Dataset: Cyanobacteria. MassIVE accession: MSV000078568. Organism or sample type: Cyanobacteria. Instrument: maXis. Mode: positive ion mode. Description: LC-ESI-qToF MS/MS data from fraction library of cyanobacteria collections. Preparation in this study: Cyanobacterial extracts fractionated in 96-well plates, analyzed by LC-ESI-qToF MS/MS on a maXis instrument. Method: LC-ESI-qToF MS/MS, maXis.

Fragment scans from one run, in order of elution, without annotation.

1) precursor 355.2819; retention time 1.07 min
# m/z (Th), Abund (%)
177.9074, 6
201.9647, 6
229.9492, 5
279.1950, 7
288.9166, 7
290.9796, 6
296.9306, 5
313.3107, 5
322.3120, 6
336.9823, 5
353.2385, 7
353.2699, 10
355.2808, 100

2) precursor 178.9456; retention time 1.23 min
# m/z (Th), Abund (%)
72.0777, 7
90.9781, 10
91.9832, 9
97.9946, 8
98.9399, 7
101.0028, 100
107.0011, 10
116.0060, 17
117.0063, 9
118.0000, 7
120.9040, 7
134.9571, 10
135.9530, 7
138.9939, 7
140.0019, 8
147.0040, 12
153.9643, 8
158.9624, 9

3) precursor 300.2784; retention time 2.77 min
# m/z (Th), Abund (%)
101.0054, 7
111.1221, 8
131.0139, 7
139.1461, 6
151.1470, 6
158.1035, 7
162.9729, 9
185.0225, 9
220.1001, 8
240.9845, 8
244.7230, 7
251.1190, 7
257.2384, 9
258.2504, 6
263.7296, 7
298.2067, 6
298.2993, 6
300.2780, 100

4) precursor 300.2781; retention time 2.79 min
# m/z (Th), Abund (%)
140.1400, 2
141.1461, 2
162.9739, 4
209.1506, 2
210.1667, 2
211.0274, 2
212.1739, 2
218.0998, 2
224.9483, 2
234.0932, 2
235.1691, 3
240.9858, 4
256.0059, 2
259.0913, 2
263.7332, 3
289.1082, 2
298.2475, 3
300.2761, 100

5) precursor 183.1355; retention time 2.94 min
# m/z (Th), Abund (%)
86.9758, 9
97.9667, 24
98.9676, 7
100.9995, 7
113.9642, 9
121.0660, 8
122.9854, 8
125.9679, 8
140.9977, 13
141.9589, 24
143.9435, 8
143.9939, 9
144.0919, 9
156.1354, 23
158.0187, 10
159.9649, 11
162.9706, 9
183.1358, 100

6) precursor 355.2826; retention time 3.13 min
# m/z (Th), Abund (%)
152.9485, 4
160.1851, 4
169.1202, 4
170.1857, 4
196.9579, 4
202.0779, 5
220.9871, 4
234.2305, 4
277.1535, 5
280.1169, 4
312.0648, 4
331.9882, 4
335.2199, 4
348.8160, 5
353.1794, 4
353.2335, 8
353.2652, 7
355.2783, 100

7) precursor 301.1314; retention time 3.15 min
# m/z (Th), Abund (%)
107.0810, 5
109.1027, 7
145.0967, 6
158.1563, 7
162.9764, 19
164.9635, 8
173.0695, 7
179.0029, 5
183.0706, 5
215.0510, 7
222.0150, 5
240.0168, 6
240.2450, 6
261.0882, 5
266.8894, 6
276.0943, 6
285.9431, 6
301.1312, 100

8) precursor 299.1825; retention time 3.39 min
# m/z (Th), Abund (%)
143.9913, 5
155.1026, 6
162.9706, 19
179.9682, 6
197.0119, 5
201.0947, 6
203.0496, 5
218.9731, 9
219.1007, 5
223.0899, 5
229.0780, 6
236.9832, 12
256.1082, 5
257.2562, 5
258.2691, 5
261.0497, 5
270.1738, 7
299.1827, 100

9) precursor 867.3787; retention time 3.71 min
# m/z (Th), Abund (%)
226.9539, 3
240.0569, 3
310.9655, 2
365.9076, 2
375.9619, 3
384.2462, 2
411.7503, 2
437.1882, 5
451.9597, 2
453.1652, 100
454.1705, 22
454.8355, 2
455.1680, 20
456.1772, 4
497.2465, 2
671.9669, 2
696.2661, 2
791.8143, 2

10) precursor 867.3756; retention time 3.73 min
# m/z (Th), Abund (%)
437.1974, 3
453.1673, 100
454.1697, 29
455.1707, 12
456.1754, 5

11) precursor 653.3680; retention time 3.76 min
# m/z (Th), Abund (%)
195.0807, 4
217.0902, 4
244.1229, 4
250.9365, 4
280.9438, 3
281.0472, 4
303.1258, 3
330.9159, 5
359.7473, 3
394.8166, 4
432.9319, 4
437.1938, 100
438.1939, 20
438.2383, 5
439.2025, 11
440.2051, 5
568.2459, 3
580.7346, 3

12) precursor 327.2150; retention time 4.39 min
# m/z (Th), Abund (%)
107.9664, 6
118.9251, 5
122.1041, 5
139.0079, 6
147.1176, 6
149.1354, 6
197.1130, 5
201.9253, 5
212.9839, 5
224.9309, 6
232.9318, 6
233.0715, 5
242.8961, 5
279.9273, 5
302.9006, 5
325.1967, 27
325.2705, 6
327.2138, 100

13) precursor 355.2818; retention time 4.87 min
# m/z (Th), Abund (%)
140.0680, 5
162.9755, 6
187.0641, 7
240.1030, 7
243.0324, 6
256.2769, 6
274.1102, 8
276.9116, 5
286.9062, 6
291.9105, 6
321.1732, 6
334.0730, 6
334.1530, 7
335.0559, 6
353.2122, 6
353.2674, 11
353.6613, 5
355.2795, 100

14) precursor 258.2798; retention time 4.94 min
# m/z (Th), Abund (%)
73.9981, 8
95.0821, 8
129.0125, 9
179.9629, 10
201.0862, 10
201.9196, 11
201.9734, 9
206.9021, 8
213.1611, 8
223.0245, 10
223.1732, 11
225.0383, 11
239.1481, 14
240.0662, 8
256.1146, 9
256.1847, 8
256.2612, 18
258.2796, 100

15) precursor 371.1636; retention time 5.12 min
# m/z (Th), Abund (%)
129.0533, 7
185.1340, 6
203.1604, 6
214.9199, 10
291.1854, 9
293.1739, 6
293.2099, 15
294.2094, 10
301.1713, 9
323.2816, 6
328.1997, 7
337.3884, 6
351.1734, 9
353.2577, 6
369.1538, 7
369.2317, 8
369.2979, 11
371.1638, 100

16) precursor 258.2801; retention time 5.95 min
# m/z (Th), Abund (%)
133.0907, 7
140.9197, 6
144.0055, 9
149.0429, 7
176.2099, 7
190.1638, 8
198.1308, 7
203.9353, 7
215.9450, 5
219.0976, 13
219.1448, 11
245.1376, 9
256.2980, 27
258.2770, 100

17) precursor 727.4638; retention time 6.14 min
# m/z (Th), Abund (%)
129.9840, 4
158.9632, 4
162.9908, 5
177.0271, 4
203.1459, 5
219.1093, 5
226.9497, 7
269.0787, 4
386.8526, 5
470.7278, 4
531.3644, 5
546.7983, 4
595.2703, 4
638.6887, 5
661.4777, 4
683.0059, 5
725.4604, 5
727.4553, 100

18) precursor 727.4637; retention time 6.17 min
# m/z (Th), Abund (%)
158.9584, 5
165.0864, 7
184.1090, 5
234.8922, 5
301.1713, 5
354.9917, 6
431.0128, 5
457.8802, 5
487.1592, 5
529.0828, 5
624.8876, 5
648.1606, 6
652.7900, 5
657.3695, 5
720.9014, 9
723.5131, 6
724.5278, 9
727.4584, 100

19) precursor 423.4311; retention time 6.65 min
# m/z (Th), Abund (%)
95.0882, 7
140.1420, 11
150.8246, 6
172.9860, 6
214.9288, 7
218.9183, 6
288.9264, 8
307.2672, 6
308.8672, 6
317.0744, 6
339.2116, 8
355.2807, 6
382.2674, 6
384.1882, 7
385.1834, 6
401.1620, 8
405.3224, 7
423.4293, 100

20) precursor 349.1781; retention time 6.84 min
# m/z (Th), Abund (%)
111.1243, 4
151.0951, 3
152.0343, 4
162.9807, 3
204.0634, 3
265.8403, 3
268.8864, 4
271.3298, 4
281.1440, 3
309.2025, 12
310.2129, 5
319.8728, 4
330.3694, 2
333.3041, 10
349.1767, 100

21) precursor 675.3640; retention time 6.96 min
# m/z (Th), Abund (%)
129.9935, 6
170.9660, 6
252.1744, 10
283.9648, 6
291.2350, 8
308.1612, 6
340.1142, 8
342.6774, 7
349.1772, 100
349.8474, 8
350.1825, 27
351.1833, 20
365.1132, 6
392.3023, 7
443.9345, 6
447.9188, 6
472.9253, 7
602.6270, 6

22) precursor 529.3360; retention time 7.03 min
# m/z (Th), Abund (%)
132.9875, 4
134.9965, 4
137.1049, 3
156.9523, 3
211.1001, 4
232.9319, 3
274.8228, 4
301.2127, 4
313.1420, 4
403.2452, 4
439.7628, 3
463.8190, 3
469.1277, 4
483.2644, 3
510.4255, 5
526.2908, 4
527.2885, 3
529.3331, 100

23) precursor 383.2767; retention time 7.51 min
# m/z (Th), Abund (%)
166.0878, 7
258.8614, 5
273.0309, 5
285.1026, 6
295.1812, 7
299.1886, 7
310.1451, 5
338.8853, 5
341.2012, 7
380.2076, 7
383.2754, 100

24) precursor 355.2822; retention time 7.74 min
# m/z (Th), Abund (%)
103.0401, 9
111.0573, 6
142.1251, 7
157.9938, 6
187.0617, 6
216.9145, 7
279.1954, 6
288.9219, 18
295.2816, 6
297.8269, 7
301.0816, 8
312.2728, 6
325.1523, 9
332.3109, 6
337.2679, 6
353.2286, 7
353.2625, 19
355.2828, 100

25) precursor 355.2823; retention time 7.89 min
# m/z (Th), Abund (%)
60.0127, 7
165.1606, 6
217.0728, 5
218.2326, 6
220.9252, 6
241.1623, 5
260.8955, 5
272.9388, 5
288.9216, 10
290.9426, 7
301.2128, 6
312.0196, 6
331.2928, 6
337.2459, 5
353.0221, 6
353.1695, 9
353.2644, 36
355.2800, 100

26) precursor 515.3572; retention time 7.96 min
# m/z (Th), Abund (%)
158.9585, 3
198.9529, 3
230.2486, 4
240.1499, 4
242.9306, 3
252.8796, 3
253.1646, 3
260.9890, 3
307.9620, 4
326.9135, 3
404.9781, 3
454.8194, 3
469.3439, 3
472.4406, 3
482.2766, 3
485.7840, 4
513.3449, 12
515.3546, 100

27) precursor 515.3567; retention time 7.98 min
# m/z (Th), Abund (%)
120.9853, 5
226.9447, 5
226.9716, 4
305.8457, 5
315.1638, 6
464.8490, 6
469.3581, 5
470.3303, 5
474.4674, 4
477.3374, 6
503.3063, 4
512.5598, 4
513.3360, 26
515.3532, 100

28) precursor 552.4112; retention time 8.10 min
# m/z (Th), Abund (%)
127.9749, 9
150.1338, 9
171.1372, 100
171.1638, 10
200.9455, 9
225.0268, 8
226.9476, 16
249.9071, 10
330.9274, 10
393.1029, 9
415.5034, 10
447.3376, 9
472.3455, 10
506.2440, 9
529.9904, 10
550.3857, 10
550.4313, 9
552.4099, 30

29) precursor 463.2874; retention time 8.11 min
# m/z (Th), Abund (%)
132.9923, 96
149.0238, 92
163.1437, 82
191.0931, 88
207.1001, 75
220.9640, 94
241.2677, 100
269.1480, 98
271.1107, 71
335.2645, 71
393.2213, 71
428.2205, 78
460.2859, 80
461.2990, 73
461.4073, 67

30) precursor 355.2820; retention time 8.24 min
# m/z (Th), Abund (%)
97.0528, 5
169.8749, 6
173.0387, 5
173.1277, 5
187.0540, 6
220.9311, 12
279.1974, 7
288.9203, 21
297.2817, 6
312.0204, 6
313.0266, 5
313.2903, 5
321.2672, 7
328.6833, 7
331.3060, 8
333.2963, 5
353.2752, 12
355.2804, 100

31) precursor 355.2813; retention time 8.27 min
# m/z (Th), Abund (%)
163.1056, 5
175.1920, 5
178.8969, 6
187.0565, 6
203.0557, 5
217.8979, 5
218.9215, 5
233.9845, 7
241.2214, 6
295.1713, 13
313.2820, 6
316.9330, 7
333.3036, 5
340.1877, 5
346.8460, 6
353.2607, 6
353.3003, 6
355.2810, 100

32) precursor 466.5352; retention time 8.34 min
# m/z (Th), Abund (%)
129.9845, 3
147.0986, 4
242.2799, 3
259.9389, 3
290.2816, 3
354.8799, 4
367.7040, 5
393.8690, 3
398.8856, 3
426.2256, 3
427.2781, 3
463.2372, 4
463.2886, 7
463.3298, 5
463.7764, 11
464.2101, 4
464.2870, 4
466.5341, 100

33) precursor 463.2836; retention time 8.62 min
# m/z (Th), Abund (%)
170.0824, 24
242.2848, 20
259.9485, 20
270.3118, 17
311.7108, 19
351.0398, 17
365.1476, 16
393.2069, 34
421.1375, 18
427.3645, 19
445.3700, 20
463.2895, 100

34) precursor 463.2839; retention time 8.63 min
# m/z (Th), Abund (%)
219.1716, 100
275.1068, 67
327.9289, 74
358.7857, 65
365.1433, 70
427.2487, 78
461.2425, 67
461.7684, 76

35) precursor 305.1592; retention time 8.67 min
# m/z (Th), Abund (%)
123.1137, 7
129.0942, 8
145.0971, 6
242.7447, 6
259.1308, 6
263.9136, 6
286.2299, 5
303.0945, 11
303.1325, 10
303.1639, 13
305.1565, 100

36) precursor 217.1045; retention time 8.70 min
# m/z (Th), Abund (%)
71.9327, 7
155.1127, 6
160.1125, 5
178.9075, 5
215.0907, 5
215.1381, 16
217.1039, 100

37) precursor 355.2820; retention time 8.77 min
# m/z (Th), Abund (%)
114.0791, 6
117.0724, 8
153.1655, 7
155.1771, 6
163.0979, 8
226.9415, 6
288.9237, 16
293.9789, 6
294.0642, 6
295.1608, 6
295.1969, 6
295.2736, 9
313.2910, 10
315.1883, 8
331.3042, 6
350.9200, 7
353.2712, 10
355.2795, 100

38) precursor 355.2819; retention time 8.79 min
# m/z (Th), Abund (%)
157.0847, 6
206.1503, 8
255.2877, 6
312.3366, 7
313.2980, 6
337.1916, 8
353.2701, 7
355.2817, 100

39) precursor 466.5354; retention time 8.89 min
# m/z (Th), Abund (%)
128.9630, 5
242.2794, 11
327.9220, 3
329.9687, 4
395.2328, 4
401.1224, 5
431.2737, 3
442.4638, 4
463.2669, 4
463.3035, 4
463.7784, 8
464.2960, 7
464.4800, 5
464.5358, 3
464.7374, 4
464.7761, 4
464.8275, 4
466.5327, 100

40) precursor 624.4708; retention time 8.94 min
# m/z (Th), Abund (%)
153.0918, 24
163.9507, 40
171.1370, 50
185.1533, 34
199.1666, 51
200.1367, 24
241.1257, 38
312.1362, 25
320.8676, 24
350.8982, 30
356.9113, 28
362.9262, 25
363.9658, 31
424.0097, 24
499.2382, 26
621.3564, 43
621.3994, 28
624.4627, 100

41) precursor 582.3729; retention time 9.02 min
# m/z (Th), Abund (%)
135.0107, 68
171.1405, 72
197.2304, 69
215.0488, 51
242.9278, 51
283.2579, 50
301.2203, 67
304.2539, 64
347.1836, 49
363.2107, 54
477.3291, 51
579.3503, 100
579.5263, 49
580.3450, 42
580.3783, 36
580.4171, 38
580.4348, 61

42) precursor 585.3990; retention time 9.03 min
# m/z (Th), Abund (%)
171.1377, 2
242.8841, 3
276.1511, 2
374.8173, 3
413.2425, 4
427.2487, 2
451.8573, 3
478.3248, 3
497.1986, 2
498.2376, 2
515.2126, 2
553.3253, 2
560.3749, 3
583.3234, 2
583.8670, 2
585.3965, 100

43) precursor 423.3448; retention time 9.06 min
# m/z (Th), Abund (%)
173.0777, 7
189.0461, 6
209.0436, 7
226.9566, 7
227.9892, 7
243.0951, 7
265.8668, 7
274.1571, 8
288.9236, 22
301.0750, 6
351.1552, 7
365.3718, 7
421.2299, 7
421.2924, 8
423.3416, 100

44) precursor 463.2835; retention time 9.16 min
# m/z (Th), Abund (%)
215.0576, 31
221.1389, 29
233.2273, 23
327.9332, 22
342.2322, 25
343.2934, 30
359.2390, 30
382.3499, 23
393.2218, 23
437.2966, 25
440.8289, 25
460.1627, 23
461.2435, 23
461.3033, 28
463.2807, 100

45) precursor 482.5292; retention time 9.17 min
# m/z (Th), Abund (%)
208.9549, 7
254.2856, 10
258.2841, 7
296.3390, 7
298.1611, 7
317.1143, 7
345.9020, 7
365.8140, 8
397.2620, 9
412.2297, 8
434.9029, 9
440.7039, 7
443.2845, 7
464.5067, 7
469.4441, 9
480.3783, 7
480.5492, 62
482.5274, 100

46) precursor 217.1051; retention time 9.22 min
# m/z (Th), Abund (%)
169.1442, 7
172.9942, 7
185.0072, 5
207.1404, 5
215.0868, 5
215.1226, 19
217.1042, 100

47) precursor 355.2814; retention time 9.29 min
# m/z (Th), Abund (%)
106.0807, 7
158.9637, 5
187.0583, 7
229.0062, 6
236.8887, 5
267.2642, 7
289.1263, 6
295.3082, 5
302.9602, 5
303.2825, 7
311.9217, 7
313.2861, 5
315.2841, 5
316.1505, 5
331.3062, 5
336.2567, 7
353.2572, 6
355.2791, 100

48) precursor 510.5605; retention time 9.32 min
# m/z (Th), Abund (%)
109.1008, 10
162.9938, 9
217.9595, 9
226.9566, 9
254.2887, 9
282.3149, 11
283.3152, 10
288.9164, 10
316.7912, 9
340.3456, 9
371.1467, 10
372.9279, 9
402.2673, 10
426.9366, 10
507.3196, 13
507.5615, 13
508.5766, 100
510.5616, 52

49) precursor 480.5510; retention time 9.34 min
# m/z (Th), Abund (%)
162.9404, 8
190.9225, 8
214.9786, 8
254.2860, 9
265.9642, 7
275.1268, 8
286.3107, 7
310.1139, 7
314.7929, 9
320.8710, 7
400.9351, 7
425.1946, 8
441.2922, 9
477.2373, 7
477.2852, 10
478.3336, 7
480.5469, 100

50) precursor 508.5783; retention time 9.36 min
# m/z (Th), Abund (%)
140.0615, 53
215.9574, 48
217.9597, 54
247.8945, 65
256.2622, 100
265.9546, 82
270.3217, 60
304.8339, 59
306.8945, 51
328.1822, 49
366.2514, 56
378.8900, 65
442.8661, 49
447.7969, 52
479.9416, 52
491.3230, 53
506.3429, 61
506.5338, 75

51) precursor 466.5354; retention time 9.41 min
# m/z (Th), Abund (%)
129.9823, 4
141.1212, 3
214.1189, 3
214.2529, 3
215.2533, 3
242.2875, 4
270.3350, 4
333.8780, 3
381.2883, 4
387.2341, 5
416.7627, 3
422.8183, 3
463.2743, 5
463.3302, 5
463.7708, 3
464.2802, 4
464.5007, 4
466.5347, 100

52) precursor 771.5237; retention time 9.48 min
# m/z (Th), Abund (%)
180.1130, 7
197.0780, 8
226.9542, 14
255.1184, 7
282.1812, 6
285.1293, 10
325.1958, 10
346.1647, 6
373.1787, 7
413.2439, 15
430.9128, 10
445.2101, 7
457.2786, 16
529.3012, 14
557.3322, 9
572.3591, 7
702.8612, 7
771.5192, 100

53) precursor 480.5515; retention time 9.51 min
# m/z (Th), Abund (%)
127.1477, 8
159.1192, 8
196.2001, 9
203.9756, 6
220.9344, 7
225.1104, 7
231.0769, 7
240.2609, 7
243.0641, 7
243.2907, 6
254.2830, 10
259.2845, 8
270.3019, 8
298.9204, 6
323.1782, 6
405.2787, 7
464.5143, 9
480.5476, 100

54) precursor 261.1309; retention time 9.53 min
# m/z (Th), Abund (%)
131.1236, 6
137.1044, 5
162.9327, 8
173.0776, 5
189.8623, 5
258.2770, 4
259.0703, 6
259.1081, 5
259.1754, 7
259.2747, 6
261.1291, 100

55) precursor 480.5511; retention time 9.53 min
# m/z (Th), Abund (%)
122.1636, 7
127.1117, 7
158.9635, 6
229.2741, 8
254.2856, 7
256.2987, 6
258.2733, 11
284.1692, 7
286.3138, 8
310.3415, 8
363.8779, 7
389.1703, 10
395.7588, 6
397.1419, 7
410.8427, 6
464.5326, 7
477.3239, 6
480.5460, 100

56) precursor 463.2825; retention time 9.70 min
# m/z (Th), Abund (%)
158.9614, 58
242.2802, 66
265.9680, 100
385.2433, 80
393.2242, 86
394.2035, 64
409.2398, 61
447.6796, 80
448.1767, 83
460.3167, 61
460.7994, 66
461.1028, 64
461.2780, 61

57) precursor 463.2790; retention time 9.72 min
# m/z (Th), Abund (%)
120.9853, 76
215.0838, 100
226.9509, 61
230.9319, 69
270.3185, 73
282.3006, 73
289.1873, 63
326.8742, 61
359.2048, 71
369.1333, 61
373.7280, 73
393.2610, 87
403.8338, 89
427.9696, 64
460.9141, 68
461.1449, 61
461.2346, 85
461.2868, 89

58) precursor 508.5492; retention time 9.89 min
# m/z (Th), Abund (%)
140.0778, 6
144.1300, 6
226.9529, 6
240.2423, 6
262.9249, 6
271.3141, 6
284.2891, 8
304.9725, 10
323.9441, 6
371.0429, 6
371.1732, 6
396.3333, 6
426.8129, 6
476.2917, 5
489.2467, 5
492.5416, 6
506.4363, 6
508.5456, 100

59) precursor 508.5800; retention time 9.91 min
# m/z (Th), Abund (%)
194.9171, 7
253.1267, 7
254.1442, 5
257.2574, 6
282.3125, 5
284.2897, 10
308.8955, 9
370.2922, 8
371.2518, 6
376.8780, 5
434.2508, 6
438.2457, 5
441.3385, 6
474.2032, 5
503.3376, 8
504.9062, 7
506.5633, 10
508.5761, 100

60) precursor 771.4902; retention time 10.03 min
# m/z (Th), Abund (%)
158.9637, 10
173.1329, 10
226.9484, 72
231.0922, 10
270.9701, 10
300.9648, 11
353.0938, 10
362.9318, 29
390.9516, 10
498.8998, 27
512.8531, 9
566.8902, 16
634.8729, 13
634.9241, 10
639.1387, 11
769.4636, 11
769.5354, 13
771.4833, 100
